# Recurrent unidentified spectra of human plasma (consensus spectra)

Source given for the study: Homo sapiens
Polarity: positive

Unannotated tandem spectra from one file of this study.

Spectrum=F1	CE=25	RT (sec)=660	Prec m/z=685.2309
1. 120.0809|1
2. 198.0221|1
3. 241.0279|1
4. 242.0310|1
5. 243.0251|1
6. 329.0774|1
7. 357.1183|3
8. 373.0834|4
9. 391.0942|16
10. 392.0978|2
11. 522.1686|1
12. 538.1622|1
13. 548.1472|1
14. 594.1763|1
15. 641.2397|1
16. 685.2303|100
END

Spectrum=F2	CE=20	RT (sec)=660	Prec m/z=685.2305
1. 241.0279|1
2. 243.0250|1
3. 328.0829|1
4. 329.0766|1
5. 357.1183|2
6. 373.0886|1
7. 391.0953|2
8. 685.2301|100
END

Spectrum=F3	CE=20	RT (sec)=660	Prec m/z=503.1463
1. 175.0340|1
2. 264.2683|1
3. 368.0817|1
4. 373.0845|1
5. 391.0947|4
6. 503.1463|100
END

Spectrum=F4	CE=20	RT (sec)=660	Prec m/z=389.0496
1. 89.0598|4
2. 133.0860|6
3. 175.0341|100
4. 176.0374|4
5. 177.1121|3
6. 371.2278|3
7. 389.0492|21
END

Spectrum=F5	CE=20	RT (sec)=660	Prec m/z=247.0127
1. 84.9597|15
2. 91.0542|17
3. 114.9716|30
4. 116.0018|6
5. 129.0657|14
6. 132.9821|29
7. 134.0123|7
8. 158.9966|12
9. 162.9912|7
10. 163.0025|12
11. 173.0121|12
12. 176.9719|100
13. 177.0071|18
14. 177.9671|22
15. 181.9753|8
16. 182.9556|32
17. 182.9964|15
18. 189.0067|11
19. 191.0229|6
20. 194.9826|38
21. 195.9779|8
22. 200.9662|21
23. 201.0070|35
24. 201.1248|6
25. 201.9431|6
26. 204.9669|20
27. 206.9486|7
28. 219.0174|17
29. 219.0902|9
30. 222.0190|6
31. 223.9196|7
32. 224.0232|6
33. 224.9276|17
34. 224.9591|14
35. 228.1231|7
36. 237.9081|8
END

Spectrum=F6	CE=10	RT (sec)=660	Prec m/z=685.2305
1. 357.1191|1
2. 685.2301|100
END

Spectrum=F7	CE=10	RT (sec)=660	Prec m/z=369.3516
1. 135.1165|1
2. 147.1162|2
3. 161.1324|2
4. 175.0341|2
5. 177.0542|1
6. 227.1276|2
7. 304.9620|3
8. 327.9793|2
9. 328.9871|2
10. 345.9903|5
11. 346.9978|2
12. 369.3515|100
END

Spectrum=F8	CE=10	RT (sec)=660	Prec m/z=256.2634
1. 214.9175|1
2. 215.0228|1
3. 232.9281|1
4. 233.0335|1
5. 239.1490|3
6. 256.2635|100
END

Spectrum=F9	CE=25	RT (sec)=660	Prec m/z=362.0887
1. 80.9473|3
2. 90.9761|2
3. 175.0338|17
4. 227.0201|6
5. 233.0827|2
6. 239.0928|14
7. 251.0928|100
8. 252.0962|6
9. 269.1034|81
10. 270.1070|5
11. 292.1193|3
12. 295.0826|10
13. 298.8830|2
14. 321.0619|10
15. 321.2098|2
16. 339.0725|56
17. 339.2203|4
18. 340.0761|4
19. 357.0834|5
END

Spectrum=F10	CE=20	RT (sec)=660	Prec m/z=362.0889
1. 175.0337|10
2. 239.0928|3
3. 251.0927|41
4. 252.0961|2
5. 269.1033|34
6. 270.1069|2
7. 295.0827|4
8. 298.8828|2
9. 321.0619|18
10. 339.0725|100
11. 339.2203|3
12. 340.0760|8
13. 357.0832|9
14. 362.0888|3
END

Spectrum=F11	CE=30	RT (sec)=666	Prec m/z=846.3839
1. 72.0812|7
2. 86.0968|3
3. 87.0557|7
4. 88.0396|4
5. 101.0713|3
6. 102.0553|3
7. 132.1022|8
8. 133.0611|14
9. 186.1240|21
10. 214.1189|17
11. 216.0980|3
12. 226.0825|9
13. 227.0665|12
14. 229.1184|6
15. 241.0822|4
16. 243.1095|4
17. 243.1341|7
18. 244.0930|100
19. 245.0967|6
20. 259.0927|6
21. 271.1038|4
22. 280.1295|3
23. 281.0885|3
24. 323.0989|6
25. 325.1508|5
26. 326.1345|3
27. 340.1256|5
28. 341.1093|17
29. 343.1612|9
30. 358.1359|65
31. 359.1407|7
32. 395.1559|4
33. 412.1824|7
34. 429.2093|11
35. 440.1768|4
36. 457.2042|16
END

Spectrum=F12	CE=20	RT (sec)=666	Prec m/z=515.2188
1. 72.0799|2
2. 86.0956|2
3. 104.1063|81
4. 105.1096|3
5. 175.0335|7
6. 184.0727|30
7. 378.1674|8
8. 412.1554|7
9. 419.2300|5
10. 428.1863|18
11. 437.2408|81
12. 438.2441|9
13. 471.2287|19
14. 497.2086|4
15. 515.2184|100
END

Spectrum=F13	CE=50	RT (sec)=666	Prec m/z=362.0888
1. 56.9639|83
2. 57.0689|7
3. 67.0533|6
4. 69.0689|7
5. 70.0642|6
6. 80.9469|5
7. 84.9589|30
8. 95.0846|4
9. 96.9565|21
10. 102.9693|8
11. 118.8797|5
12. 135.0069|6
13. 161.0477|11
14. 163.0269|9
15. 164.9827|9
16. 165.0191|12
17. 175.0336|9
18. 182.9932|6
19. 183.0299|56
20. 186.9348|4
21. 192.9099|5
22. 193.0144|6
23. 195.0300|5
24. 209.0091|6
25. 217.0739|4
26. 226.8942|6
27. 227.0197|18
28. 239.0927|16
29. 240.0877|4
30. 246.1132|6
31. 251.0926|100
32. 252.0959|6
33. 254.8928|5
34. 269.1032|88
35. 270.1068|5
36. 339.2204|10
END

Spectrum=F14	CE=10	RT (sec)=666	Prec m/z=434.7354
1. 84.0435|1
2. 86.0957|10
3. 132.1012|16
4. 197.1278|1
5. 225.1226|1
6. 243.1333|1
7. 260.1598|3
8. 288.9212|1
9. 313.6715|2
10. 314.1630|2
11. 322.6769|9
12. 323.1783|2
13. 339.1658|5
14. 355.1903|4
15. 355.6909|1
16. 360.6741|2
17. 369.1877|15
18. 369.6893|5
19. 392.8151|3
20. 399.2348|1
21. 403.2191|3
22. 403.7139|2
23. 409.1960|2
24. 411.7324|10
25. 412.2276|6
26. 412.7275|2
27. 416.2616|4
28. 417.2169|2
29. 417.7087|8
30. 418.2101|3
31. 425.2141|1
32. 425.7299|11
33. 426.2220|39
34. 426.7234|16
35. 427.2241|3
36. 434.7352|100
END

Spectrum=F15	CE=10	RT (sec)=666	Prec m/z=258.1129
1. 104.1067|25
2. 105.1100|1
3. 172.0710|1
4. 175.0340|1
5. 184.0732|5
6. 206.1163|3
7. 217.0025|1
8. 217.0382|1
9. 218.0111|1
10. 227.0351|2
11. 235.0496|1
12. 235.1102|2
13. 235.8707|1
14. 236.0402|1
15. 240.1522|4
16. 249.1077|2
17. 250.1014|2
18. 254.1750|1
19. 258.1127|100
END

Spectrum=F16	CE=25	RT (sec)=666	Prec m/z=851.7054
1. 60.0443|10
2. 74.0599|8
3. 84.0442|15
4. 102.0548|26
5. 106.0497|19
6. 120.0806|100
7. 121.0839|7
8. 129.0656|4
9. 129.1019|4
10. 136.0755|9
11. 147.0762|7
12. 171.0761|4
13. 175.0337|3
14. 175.0711|9
15. 199.0711|12
16. 216.1343|3
17. 217.0817|62
18. 218.0852|4
19. 221.1282|6
20. 235.0923|12
21. 244.0925|7
22. 249.1232|14
23. 277.1180|22
24. 278.1212|3
25. 364.1502|5
26. 382.1604|5
END

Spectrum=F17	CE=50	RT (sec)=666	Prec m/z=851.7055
1. 56.0494|6
2. 60.0444|33
3. 70.0651|6
4. 74.0600|13
5. 84.0444|30
6. 84.0807|30
7. 91.0542|6
8. 95.0489|4
9. 101.0708|4
10. 102.0549|17
11. 103.0542|11
12. 106.0498|19
13. 120.0807|100
14. 121.0840|8
15. 129.0658|10
16. 129.1022|42
17. 136.0756|50
18. 137.0788|4
19. 147.0764|9
20. 157.0607|14
21. 171.0763|9
22. 175.0712|6
23. 186.0911|4
24. 198.1236|4
25. 199.0714|8
26. 205.0972|8
27. 216.1342|10
28. 217.0818|10
29. 221.1285|4
30. 223.1077|21
31. 226.0822|7
32. 231.1127|5
33. 244.0927|9
34. 249.1233|4
35. 251.1026|6
36. 254.1246|4
END

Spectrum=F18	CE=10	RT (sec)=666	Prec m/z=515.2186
1. 104.1062|3
2. 437.2401|2
3. 474.1098|1
4. 474.9972|1
5. 497.2083|1
6. 515.2181|100
END

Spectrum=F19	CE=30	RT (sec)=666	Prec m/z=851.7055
1. 60.0444|14
2. 74.0600|10
3. 84.0444|18
4. 84.0806|5
5. 102.0549|23
6. 106.0498|21
7. 120.0807|100
8. 121.0840|7
9. 129.0657|5
10. 129.1021|9
11. 136.0756|14
12. 147.0762|8
13. 157.0606|3
14. 171.0763|6
15. 175.0712|8
16. 199.0713|12
17. 216.1341|9
18. 217.0818|45
19. 218.0850|3
20. 221.1282|7
21. 223.1077|5
22. 226.0820|3
23. 235.0925|6
24. 244.0927|10
25. 249.1233|12
26. 251.1025|3
27. 277.1182|14
28. 364.1504|3
END

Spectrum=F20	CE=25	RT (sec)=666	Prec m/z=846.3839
1. 72.0812|4
2. 87.0556|4
3. 132.1022|7
4. 133.0610|6
5. 186.1240|16
6. 214.1189|19
7. 226.0825|5
8. 227.0664|6
9. 229.1184|5
10. 243.1092|3
11. 243.1339|5
12. 244.0930|84
13. 245.0966|4
14. 259.0925|6
15. 261.1448|4
16. 271.1038|4
17. 323.0989|4
18. 325.1506|5
19. 340.1253|5
20. 341.1092|12
21. 342.1773|3
22. 343.1612|14
23. 358.1359|100
24. 359.1411|6
25. 370.1719|6
26. 372.1767|6
27. 390.1867|4
28. 412.1822|10
29. 429.2091|28
30. 440.1771|7
31. 457.2040|46
32. 458.2067|3
33. 472.2036|7
34. 541.2252|4
35. 569.2203|7
36. 586.2460|10
END

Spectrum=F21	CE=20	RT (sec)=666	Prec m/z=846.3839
1. 132.1022|2
2. 186.1240|5
3. 214.1189|9
4. 244.0930|32
5. 259.0926|3
6. 261.1445|3
7. 341.1095|3
8. 343.1613|11
9. 358.1359|68
10. 359.1408|4
11. 370.1721|5
12. 372.1770|5
13. 390.1872|6
14. 412.1824|5
15. 429.2092|34
16. 430.2131|3
17. 439.1933|3
18. 440.1772|6
19. 457.2041|100
20. 458.2097|10
21. 472.2037|9
22. 489.2561|5
23. 541.2252|3
24. 551.2099|3
25. 558.2516|4
26. 568.2352|4
27. 569.2197|11
28. 586.2462|38
29. 587.2495|6
30. 603.2984|7
31. 697.2781|4
32. 698.2625|9
33. 715.2891|23
34. 716.2912|4
35. 828.3734|2
36. 846.3825|7
END

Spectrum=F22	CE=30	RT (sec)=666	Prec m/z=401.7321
1. 55.0535|2
2. 70.0644|14
3. 72.0801|77
4. 80.9469|2
5. 86.0958|100
6. 87.0546|21
7. 87.0990|4
8. 88.0387|15
9. 89.0588|4
10. 103.0380|4
11. 112.0861|5
12. 120.0801|16
13. 130.0644|3
14. 132.1013|72
15. 133.0848|3
16. 155.0808|10
17. 175.0335|18
18. 175.0859|4
19. 217.0965|4
20. 225.1093|7
21. 226.1547|5
22. 234.1235|15
23. 248.9004|22
24. 254.1495|8
25. 266.9109|12
26. 288.9903|9
27. 307.0011|8
28. 313.0633|11
29. 331.0735|7
30. 357.0532|13
31. 361.0117|10
32. 375.0639|10
33. 379.0217|9
34. 384.1672|5
35. 385.2450|5
END

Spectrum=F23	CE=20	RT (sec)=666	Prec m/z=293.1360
1. 56.9648|2
2. 97.9913|3
3. 107.0492|4
4. 116.0018|3
5. 123.0417|30
6. 149.0232|2
7. 157.9926|3
8. 158.0123|2
9. 161.0485|11
10. 175.0342|3
11. 181.0835|21
12. 187.0866|3
13. 190.0817|6
14. 205.0383|4
15. 206.0459|2
16. 208.0925|3
17. 217.0836|2
18. 223.0490|3
19. 228.0542|4
20. 228.9138|2
21. 229.0382|4
22. 229.9947|2
23. 235.0941|2
24. 246.0650|3
25. 247.0487|2
26. 248.0054|2
27. 249.0419|3
28. 251.0929|13
29. 252.0968|3
30. 252.9767|4
31. 269.1036|12
32. 270.1073|3
33. 275.1253|33
34. 275.2006|2
35. 276.1289|3
36. 293.1360|100
END

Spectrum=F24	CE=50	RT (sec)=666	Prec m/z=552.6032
1. 56.0498|21
2. 70.0655|73
3. 74.0240|36
4. 75.0266|15
5. 83.0607|5
6. 84.0447|38
7. 84.0811|37
8. 86.0967|31
9. 101.0712|7
10. 102.0553|29
11. 110.0716|100
12. 111.0749|5
13. 129.1025|23
14. 130.0501|8
15. 149.0270|12
16. 157.0974|7
17. 166.0535|36
18. 167.0818|8
19. 171.1131|4
20. 176.0821|5
21. 183.1495|20
22. 185.0923|5
23. 194.0926|8
24. 195.0767|11
25. 211.1444|5
26. 213.0872|50
27. 221.1036|7
28. 239.1141|19
29. 240.1345|6
30. 242.1502|5
31. 249.0985|10
32. 259.0751|5
33. 267.1091|33
34. 277.0855|8
35. 362.1825|16
36. 380.1929|6
END

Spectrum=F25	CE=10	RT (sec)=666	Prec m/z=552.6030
1. 166.0534|23
2. 167.0572|1
3. 168.0493|1
4. 277.0854|2
5. 295.0960|9
6. 296.0992|1
7. 383.1975|1
8. 383.6999|1
9. 424.1382|1
10. 439.7399|3
11. 440.2418|2
12. 463.1492|1
13. 481.1601|5
14. 482.1625|1
15. 483.2560|12
16. 483.7576|6
17. 484.2596|2
18. 497.5877|1
19. 531.2709|1
20. 531.6039|1
21. 546.5993|8
22. 546.9336|8
23. 547.2681|4
24. 547.6010|1
25. 552.6029|100
END

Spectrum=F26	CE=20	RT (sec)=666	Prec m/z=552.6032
1. 56.0498|4
2. 70.0654|3
3. 74.0239|5
4. 75.0266|5
5. 86.0967|3
6. 102.0552|8
7. 110.0716|5
8. 129.1024|3
9. 149.0269|3
10. 166.0534|100
11. 167.0571|5
12. 168.0493|4
13. 187.0715|3
14. 213.0873|4
15. 259.0751|5
16. 267.1089|7
17. 277.0854|32
18. 278.0888|3
19. 295.0959|22
20. 296.0994|2
21. 388.1174|2
22. 406.1279|4
23. 439.7401|4
24. 440.2413|2
25. 445.1387|7
26. 463.1491|6
27. 469.2587|3
28. 481.1600|7
29. 483.2561|15
30. 483.7574|8
31. 508.2513|3
32. 531.2695|4
33. 531.6039|4
34. 546.5996|3
35. 546.9337|2
END

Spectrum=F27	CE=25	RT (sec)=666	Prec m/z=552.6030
1. 56.0498|7
2. 70.0654|10
3. 74.0240|10
4. 75.0266|9
5. 84.0447|3
6. 84.0811|3
7. 86.0967|8
8. 102.0552|13
9. 110.0715|16
10. 129.1024|5
11. 149.0269|6
12. 166.0534|100
13. 167.0573|5
14. 168.0494|3
15. 183.1493|7
16. 187.0715|4
17. 211.1442|5
18. 213.0871|13
19. 259.0749|10
20. 267.1089|17
21. 277.0854|38
22. 278.0888|4
23. 295.0959|15
24. 380.1926|4
25. 388.1172|4
26. 397.2081|4
27. 406.1277|3
28. 427.1281|3
29. 430.7347|3
30. 439.7404|3
31. 445.1385|8
32. 463.1493|4
33. 481.1601|3
34. 483.2559|8
35. 483.7573|4
36. 508.2508|4
END

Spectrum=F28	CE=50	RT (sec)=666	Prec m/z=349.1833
1. 55.0536|3
2. 56.9643|13
3. 57.0695|1
4. 62.9810|4
5. 64.9765|1
6. 67.0536|2
7. 69.0692|3
8. 70.0645|4
9. 72.0801|3
10. 80.9471|4
11. 81.0692|3
12. 82.9442|3
13. 84.0803|1
14. 84.9592|13
15. 86.0957|2
16. 91.0535|2
17. 93.0692|2
18. 95.0849|2
19. 98.9746|3
20. 102.9695|4
21. 116.9854|2
22. 120.9801|3
23. 134.9959|3
24. 146.9959|3
25. 175.0336|4
26. 176.9376|5
27. 194.9481|1
28. 210.9208|1
29. 212.9141|1
30. 218.9484|1
31. 226.8928|2
32. 232.9638|3
33. 258.8652|2
34. 274.9056|1
35. 276.8759|3
36. 349.1831|100
END

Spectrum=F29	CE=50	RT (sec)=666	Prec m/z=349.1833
1. 55.9328|2
2. 56.9634|16
3. 57.0683|3
4. 62.9802|2
5. 67.0527|3
6. 69.0683|3
7. 70.0636|2
8. 81.0685|2
9. 84.9584|20
10. 91.0528|3
11. 102.9690|6
12. 120.9795|4
13. 131.9729|5
14. 132.9681|2
15. 132.9807|3
16. 133.9760|4
17. 140.9985|2
18. 149.9838|3
19. 161.0474|6
20. 175.0332|2
21. 176.9371|3
22. 177.0425|2
23. 179.0577|2
24. 180.8872|2
25. 191.8793|3
26. 192.9098|6
27. 204.8877|2
28. 208.8824|3
29. 210.9206|5
30. 214.9896|2
31. 217.0048|1
32. 219.8739|2
33. 226.8927|4
34. 258.8650|7
35. 276.8759|5
36. 349.1831|100
END

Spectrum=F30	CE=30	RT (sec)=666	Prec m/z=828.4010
1. 70.0655|13
2. 74.0241|5
3. 75.0267|4
4. 86.0968|8
5. 102.0553|5
6. 110.0716|100
7. 138.0665|8
8. 166.0536|52
9. 183.1495|12
10. 185.0922|4
11. 187.0716|8
12. 211.1444|8
13. 213.0873|18
14. 221.1036|7
15. 239.1141|31
16. 249.0985|20
17. 259.0752|11
18. 267.1090|85
19. 268.1128|7
20. 268.1658|4
21. 277.0856|43
22. 295.0961|22
23. 316.1141|6
24. 362.1825|22
25. 380.1930|14
26. 397.2078|8
27. 406.1283|6
28. 463.1494|5
29. 481.1599|9
30. 484.2396|4
31. 508.2514|11
32. 526.2506|6
33. 627.2985|6
34. 637.2939|10
35. 691.2965|15
36. 692.2990|4
END

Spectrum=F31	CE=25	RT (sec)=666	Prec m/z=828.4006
1. 70.0656|4
2. 110.0716|69
3. 138.0665|8
4. 166.0535|41
5. 213.0872|6
6. 239.1141|20
7. 249.0985|16
8. 259.0751|6
9. 267.1090|100
10. 268.1126|10
11. 277.0855|36
12. 295.0960|30
13. 316.1141|4
14. 362.1824|16
15. 380.1929|18
16. 397.2075|6
17. 406.1280|8
18. 463.1492|6
19. 481.1599|20
20. 508.2513|13
21. 526.2509|5
22. 627.2988|5
23. 637.2937|10
24. 681.3557|7
25. 681.8575|5
26. 691.2964|32
27. 692.2993|9
28. 745.8776|15
29. 746.3791|12
30. 765.3885|6
31. 778.3278|10
32. 796.4010|16
33. 796.9031|13
34. 819.3956|8
35. 819.8957|7
36. 828.4001|61
END

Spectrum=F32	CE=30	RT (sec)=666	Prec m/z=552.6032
1. 56.0498|13
2. 70.0654|27
3. 74.0240|20
4. 75.0266|14
5. 84.0447|8
6. 84.0811|9
7. 86.0967|18
8. 102.0552|22
9. 110.0716|38
10. 129.1025|12
11. 149.0269|10
12. 166.0535|100
13. 167.0572|5
14. 183.1494|17
15. 185.0923|5
16. 187.0715|6
17. 195.0766|6
18. 211.1443|10
19. 213.0872|28
20. 239.1141|9
21. 249.0985|6
22. 259.0751|12
23. 267.1090|30
24. 268.1658|4
25. 277.0855|38
26. 278.0888|4
27. 295.0960|9
28. 362.1824|6
29. 380.1930|6
30. 388.1174|5
31. 397.2076|5
32. 427.1281|5
33. 430.7348|4
34. 445.1390|6
35. 483.2564|5
36. 508.2512|6
END

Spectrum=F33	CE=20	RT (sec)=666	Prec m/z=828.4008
1. 110.0716|7
2. 138.0664|2
3. 166.0535|5
4. 239.1141|2
5. 249.0983|2
6. 267.1089|21
7. 268.1126|1
8. 277.0856|5
9. 295.0959|6
10. 362.1823|2
11. 380.1929|4
12. 381.1963|1
13. 406.1277|1
14. 424.1387|1
15. 463.1489|1
16. 481.1598|6
17. 482.1632|1
18. 508.2516|3
19. 637.2936|2
20. 681.3561|2
21. 681.8575|1
22. 691.2963|9
23. 692.2994|2
24. 745.8773|6
25. 746.3794|4
26. 746.8794|1
27. 765.3881|1
28. 778.3285|3
29. 779.3304|1
30. 796.4012|6
31. 796.9031|5
32. 797.4030|1
33. 819.3954|4
34. 819.8956|3
35. 820.3924|1
36. 828.4002|100
END

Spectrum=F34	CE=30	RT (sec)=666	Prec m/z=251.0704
1. 56.9643|41
2. 58.0646|2
3. 74.9749|3
4. 84.9593|8
5. 97.9909|4
6. 116.0015|3
7. 141.0219|3
8. 143.0376|16
9. 146.0064|2
10. 148.9755|4
11. 152.0430|23
12. 155.0118|6
13. 159.0327|7
14. 161.0483|100
15. 162.0516|3
16. 165.0327|6
17. 168.0015|5
18. 170.0537|5
19. 174.0379|32
20. 177.0069|12
21. 179.0589|18
22. 183.0433|23
23. 187.0276|5
24. 196.0330|6
25. 203.0592|3
26. 203.9383|5
27. 204.9382|2
28. 204.9570|3
29. 205.0382|9
30. 209.9521|6
31. 210.9506|2
32. 223.0491|3
33. 226.9543|2
END

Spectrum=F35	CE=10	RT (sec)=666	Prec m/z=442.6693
1. 386.1275|1
2. 400.9467|1
3. 442.6689|100
END

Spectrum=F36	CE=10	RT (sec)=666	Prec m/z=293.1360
1. 123.0415|1
2. 175.0340|2
3. 181.0835|2
4. 190.0817|1
5. 208.0925|1
6. 209.0878|1
7. 226.0553|1
8. 228.0542|6
9. 228.9132|1
10. 229.0021|1
11. 229.0378|1
12. 229.0591|1
13. 229.9947|1
14. 234.0721|1
15. 246.0648|4
16. 246.9246|1
17. 247.0691|1
18. 248.0052|1
19. 251.0703|1
20. 251.0928|6
21. 251.9769|1
22. 251.9947|1
23. 252.0535|1
24. 252.0818|1
25. 252.0963|1
26. 252.9767|14
27. 269.1036|5
28. 270.0653|1
29. 270.1062|1
30. 270.8880|1
31. 270.9875|6
32. 271.0487|1
33. 275.1252|3
34. 275.2007|1
35. 293.1358|100
END

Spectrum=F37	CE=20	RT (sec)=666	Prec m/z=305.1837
1. 175.0343|1
2. 305.1833|100
END

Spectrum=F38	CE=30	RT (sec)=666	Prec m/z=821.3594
1. 72.0813|73
2. 74.0605|37
3. 76.0396|6
4. 84.0448|18
5. 84.0812|16
6. 102.0554|22
7. 120.0812|33
8. 129.1026|31
9. 145.0975|22
10. 155.0818|7
11. 173.0925|63
12. 173.1289|18
13. 183.1131|16
14. 187.0717|100
15. 188.0750|6
16. 201.0873|50
17. 201.1237|15
18. 205.0821|38
19. 213.0873|6
20. 230.1502|13
21. 231.0977|15
22. 241.0821|10
23. 254.1502|6
24. 258.1087|5
25. 259.0928|13
26. 276.1196|16
27. 284.1610|26
28. 288.1347|11
29. 302.1349|19
30. 302.1713|6
31. 306.1453|6
32. 342.1297|6
33. 377.1668|10
34. 532.2038|4
35. 599.2687|9
36. 617.2788|6
END

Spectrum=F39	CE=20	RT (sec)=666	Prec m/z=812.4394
1. 136.0727|6
2. 175.0314|18
3. 182.0785|12
4. 239.1002|13
5. 259.1008|5
6. 296.1215|6
7. 353.1433|10
8. 440.1755|23
9. 441.1785|4
10. 563.6506|4
11. 596.0028|4
12. 596.3359|3
13. 666.0479|3
14. 666.3822|3
15. 695.0587|5
16. 695.3922|5
17. 695.7274|3
18. 708.3965|3
19. 712.4023|2
20. 714.0663|3
21. 714.3999|3
22. 733.0745|9
23. 733.4066|10
24. 733.7421|6
25. 736.7363|3
26. 737.0723|2
27. 752.0809|11
28. 752.4152|13
29. 752.7496|6
30. 753.0836|3
31. 796.4492|3
32. 796.9498|5
33. 806.4335|4
34. 806.7703|6
35. 807.1045|4
36. 812.4389|100
END

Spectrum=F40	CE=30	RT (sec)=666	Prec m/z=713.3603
1. 86.0933|4
2. 110.0683|69
3. 111.0716|3
4. 138.0633|6
5. 175.0314|4
6. 221.1009|5
7. 239.1115|24
8. 246.1537|16
9. 249.0959|16
10. 267.1066|74
11. 268.1102|8
12. 324.6640|8
13. 362.1805|17
14. 380.1911|11
15. 389.1857|5
16. 508.2510|5
17. 587.2869|4
18. 624.6595|5
19. 624.9937|5
20. 630.8032|7
21. 631.3036|6
22. 637.2941|3
23. 667.6738|6
24. 668.0078|8
25. 668.3405|4
26. 687.3464|10
27. 687.8475|5
28. 689.6809|10
29. 690.0147|11
30. 690.3485|7
31. 701.6858|4
32. 707.3559|4
33. 707.6875|10
34. 708.0208|9
35. 708.3547|6
36. 713.3600|100
END
